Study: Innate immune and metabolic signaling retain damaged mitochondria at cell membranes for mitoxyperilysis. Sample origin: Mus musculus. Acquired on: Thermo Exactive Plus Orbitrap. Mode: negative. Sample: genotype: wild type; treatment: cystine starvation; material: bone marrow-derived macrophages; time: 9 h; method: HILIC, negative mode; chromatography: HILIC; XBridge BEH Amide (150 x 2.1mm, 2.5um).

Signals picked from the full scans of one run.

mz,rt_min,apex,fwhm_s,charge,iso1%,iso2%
134.8946,0.21,9.9e4,126,-,-,-
94.9250,0.21,5.9e4,15,-,-,-
149.9050,0.97,5.6e4,101,-,-,-
116.9343,1.02,4.3e5,129,-,-,-
126.9049,1.27,7.4e4,33,-,-,-
99.9257,1.56,3.7e4,35,-,-,-
126.9049,1.69,6.5e4,15,-,-,-
132.8678,1.77,1.6e5,10,-,-,-
161.9136,1.77,1.1e5,121,-,-,-
134.8648,1.77,5.7e4,10,-,-,-
146.9659,1.82,4.5e5,121,-,-,-
126.9049,1.82,5.8e4,15,-,-,-
411.0872,2.11,9.5e5,10,1,24,-
161.0244,2.11,5.6e5,8,1,7,-
299.9423,2.11,9.8e4,8,-,-,-
248.9730,2.11,4.8e4,10,-,-,-
105.9894,2.15,7.5e5,10,-,-,-
489.2769,2.15,4.4e5,10,1,28,-
98.9490,2.15,3.0e5,10,-,-,-
280.9520,2.15,1.8e5,10,-,-,-
557.1609,2.15,1.2e5,12,1,42,-
100.9460,2.15,6.3e4,10,-,-,-
137.9667,2.15,5.6e4,13,-,-,-
433.1401,2.15,3.8e4,10,-,-,-
435.9574,2.19,2.8e5,10,-,-,-
174.0043,2.19,9.9e4,12,-,-,-
239.0671,2.19,8.7e4,12,-,-,-
206.9522,2.19,3.8e4,10,-,-,-
203.0019,2.24,7.1e5,15,1,5,4
201.0226,2.24,5.8e5,10,1,6,3
321.2103,2.24,5.6e5,10,1,15,-
349.2417,2.24,3.8e5,10,1,14,-
215.0382,2.24,3.2e5,10,1,8,4
255.2327,2.24,2.5e5,57,1,17,-
335.2259,2.24,2.4e5,7,1,19,-
337.2052,2.24,2.0e5,15,1,17,-
307.1946,2.24,1.8e5,10,1,16,-
146.9875,2.24,1.5e5,15,-,-,-
248.9893,2.24,1.4e5,10,1,7,-
377.2729,2.24,1.2e5,10,1,23,-
230.9966,2.24,1.0e5,12,-,-,-
107.0500,2.24,1.0e5,12,-,-,-
347.2259,2.24,8.4e4,10,-,-,-
214.0719,2.24,8.1e4,12,-,-,-
217.0174,2.24,7.5e4,15,-,-,-
199.0069,2.24,6.2e4,15,-,-,-
351.2208,2.24,4.9e4,15,-,-,-
210.9834,2.24,4.7e4,10,-,-,-
191.1077,2.24,4.4e4,58,-,-,-
257.0486,2.24,4.2e4,12,-,-,-
421.2263,2.24,4.1e4,10,-,-,-
220.9678,2.24,4.0e4,10,-,-,-
232.9945,2.24,3.7e4,12,-,-,-
101.0243,2.24,3.6e4,53,-,-,-
375.2571,2.24,3.5e4,10,-,-,-
279.1632,2.28,6.3e5,10,1,12,-
281.0591,2.28,5.9e5,17,2,21,-
309.1739,2.28,5.7e5,10,1,15,-
353.2001,2.28,2.4e5,12,1,15,-
197.0202,2.28,1.1e5,17,-,-,-
79.9568,2.28,1.1e5,32,-,-,-
381.2313,2.28,9.7e4,10,-,-,-
423.2783,2.28,7.0e4,10,-,-,-
269.1389,2.28,6.6e4,12,-,-,-
188.0066,2.28,6.5e4,12,-,-,-
395.2470,2.28,6.3e4,10,-,-,-
197.0309,2.28,6.1e4,12,-,-,-
323.1894,2.28,5.8e4,10,-,-,-
367.2158,2.28,5.6e4,7,-,-,-
282.0570,2.28,3.8e4,17,-,-,-
272.1188,2.32,1.3e5,15,2,30,-
237.1163,2.32,1.1e5,12,-,-,-
287.1424,2.32,1.0e5,15,2,33,-
280.1345,2.32,7.7e4,12,2,29,-
397.2263,2.32,5.6e4,7,-,-,-
213.9638,2.36,5.2e5,15,1,5,7
209.0852,2.36,3.1e5,12,1,5,-
140.0353,2.36,2.9e5,12,-,-,-
146.9084,2.36,1.7e5,20,-,-,-
274.1247,2.36,1.4e5,15,-,-,-
223.1007,2.36,1.3e5,10,1,13,-
167.0019,2.36,1.1e5,22,-,-,-
463.2883,2.36,9.5e4,10,-,-,-
148.9065,2.36,8.5e4,12,-,-,-
188.0023,2.36,6.1e4,15,-,-,-
279.1268,2.36,5.9e4,12,-,-,-
252.0730,2.36,5.3e4,12,-,-,-
155.8741,2.36,4.1e4,15,-,-,-
229.0536,2.36,3.8e4,17,-,-,-
183.0047,2.40,8.6e5,10,1,5,-
118.9925,2.40,6.4e5,10,-,-,-
265.0748,2.40,5.9e5,15,1,10,3
162.9825,2.40,5.4e5,10,-,-,-
181.0540,2.40,1.6e5,12,1,6,-
216.9941,2.40,1.1e5,20,-,-,-
161.9867,2.40,8.6e4,12,-,-,-
351.1633,2.40,8.4e4,7,-,-,-
195.0696,2.40,7.0e4,12,-,-,-
231.0330,2.40,5.5e4,15,-,-,-
305.0453,2.40,4.6e4,12,-,-,-
493.2625,2.40,4.3e4,7,-,-,-
266.1190,2.40,3.7e4,20,2,26,-
226.0178,2.44,2.1e5,15,1,10,-
168.9813,2.44,1.2e5,17,-,-,-
166.0222,2.44,6.0e4,15,-,-,-
95.9519,2.44,3.9e4,17,-,-,-
259.1111,2.49,8.8e4,22,-,-,-
96.9599,2.49,8.1e4,22,-,-,-
239.0957,2.49,8.0e4,12,-,-,-
167.0383,2.49,7.8e4,15,-,-,-
481.2989,2.49,6.9e4,10,1,29,-
230.0126,2.49,6.1e4,25,-,-,-
119.9760,2.49,5.4e4,20,-,-,-
284.2672,2.49,4.2e4,55,-,-,-
152.9863,2.53,8.3e4,62,-,-,-
353.2154,2.53,6.1e4,12,1,17,-
281.1424,2.53,6.1e4,17,-,-,-
223.0644,2.53,4.5e4,20,-,-,-
199.0281,2.53,4.4e4,17,-,-,-
297.1166,2.53,4.1e4,17,-,-,-
75.0084,2.53,3.6e4,67,-,-,-
236.0960,2.57,3.9e5,12,1,7,2
242.0127,2.57,3.2e5,17,1,9,-
273.1337,2.57,1.1e5,20,1,14,-
196.0106,2.57,1.0e5,12,-,-,-
483.1688,2.57,4.3e4,10,-,-,-
283.1005,2.57,4.1e4,12,-,-,-
265.0503,2.57,3.8e4,12,-,-,-
82.9539,2.61,1.0e6,20,-,-,-
84.9510,2.61,3.3e5,18,-,-,-
251.0956,2.61,1.9e5,25,1,10,-
154.0509,2.61,1.2e5,15,1,6,-
269.0849,2.61,5.8e4,10,-,-,-
96.9600,2.61,5.0e4,18,-,-,-
153.0227,2.61,4.3e4,10,-,-,-
188.9863,2.65,2.0e5,18,1,5,-
183.0117,2.65,1.1e5,12,-,-,-
255.0694,2.65,7.8e4,10,-,-,-
222.0770,2.69,1.8e5,10,-,-,-
197.0488,2.69,1.7e5,15,1,9,4
241.0537,2.69,8.5e4,13,-,-,-
397.2052,2.69,4.5e4,13,1,30,-
323.1684,2.69,3.7e4,30,1,23,-
99.9257,2.69,3.7e4,28,-,-,-
139.0071,2.74,4.6e5,20,1,3,-
181.9917,2.74,6.7e4,18,-,-,-
283.1370,2.74,5.6e4,18,-,-,-
353.1789,2.74,4.2e4,20,1,17,-
169.0869,2.74,3.8e4,60,-,-,-
213.0324,2.78,3.7e5,18,1,8,24
181.0176,2.78,3.6e5,45,1,4,3
94.9807,2.78,3.2e5,90,-,-,-
227.0382,2.78,5.6e4,15,-,-,-
110.0247,2.78,3.6e4,25,-,-,-
473.2823,2.82,3.2e5,13,1,31,4
121.0295,2.86,2.1e5,55,-,-,-
315.1365,2.86,1.9e5,10,1,13,-
146.9659,2.86,1.5e5,20,-,-,-
124.9914,2.86,1.3e5,25,-,-,-
183.0332,2.86,8.2e4,32,-,-,-
171.1390,2.86,5.5e4,57,-,-,-
197.0124,2.86,5.3e4,22,-,-,-
119.9469,2.86,4.5e4,20,-,-,-
147.9465,2.86,4.3e4,75,-,-,-
283.2639,2.90,1.9e5,57,-,-,-
141.0169,2.90,1.6e5,23,-,-,-
277.1442,2.90,1.3e5,12,-,-,-
157.1233,2.90,1.0e5,55,-,-,-
363.2209,2.90,6.4e4,13,1,22,-
339.1634,2.90,5.5e4,23,-,-,-
143.1076,2.90,4.5e4,57,-,-,-
85.0292,2.90,3.6e4,105,-,-,-
204.9730,2.94,8.9e4,17,1,6,24
335.1895,2.99,8.1e4,12,-,-,-
244.1010,2.99,7.0e4,10,-,-,-
207.0120,2.99,7.0e4,20,1,12,-
213.0226,2.99,4.9e4,20,-,-,-
159.9392,2.99,4.4e4,100,-,-,-
135.9710,3.03,1.1e6,166,1,2,-
158.9391,3.03,5.6e5,102,-,-,-
213.0437,3.03,1.9e5,40,1,6,-
311.0916,3.03,9.6e4,20,1,6,-
325.1475,3.03,6.6e4,20,-,-,-
129.0193,3.03,5.8e4,25,-,-,-
161.0241,3.03,5.7e4,7,-,-,-
365.0561,3.03,3.7e4,7,-,-,-
637.1855,3.07,7.3e4,12,1,46,-
306.0893,3.07,5.7e4,12,-,-,-
60.0167,3.07,5.2e4,25,-,-,-
112.9800,3.07,4.6e4,12,-,-,-
307.1522,3.07,3.7e4,15,-,-,-
250.0634,3.11,6.9e4,15,-,-,-
263.0706,3.11,3.8e4,15,-,-,-
227.9971,3.15,4.1e4,22,-,-,-
307.1572,3.15,3.9e4,17,-,-,-
392.0749,3.19,1.2e5,20,1,21,-
199.0069,3.19,1.1e5,42,-,-,-
357.1012,3.19,8.5e4,22,1,18,-
212.9790,3.19,5.3e4,137,-,-,-
79.9570,3.19,4.4e4,27,-,-,-
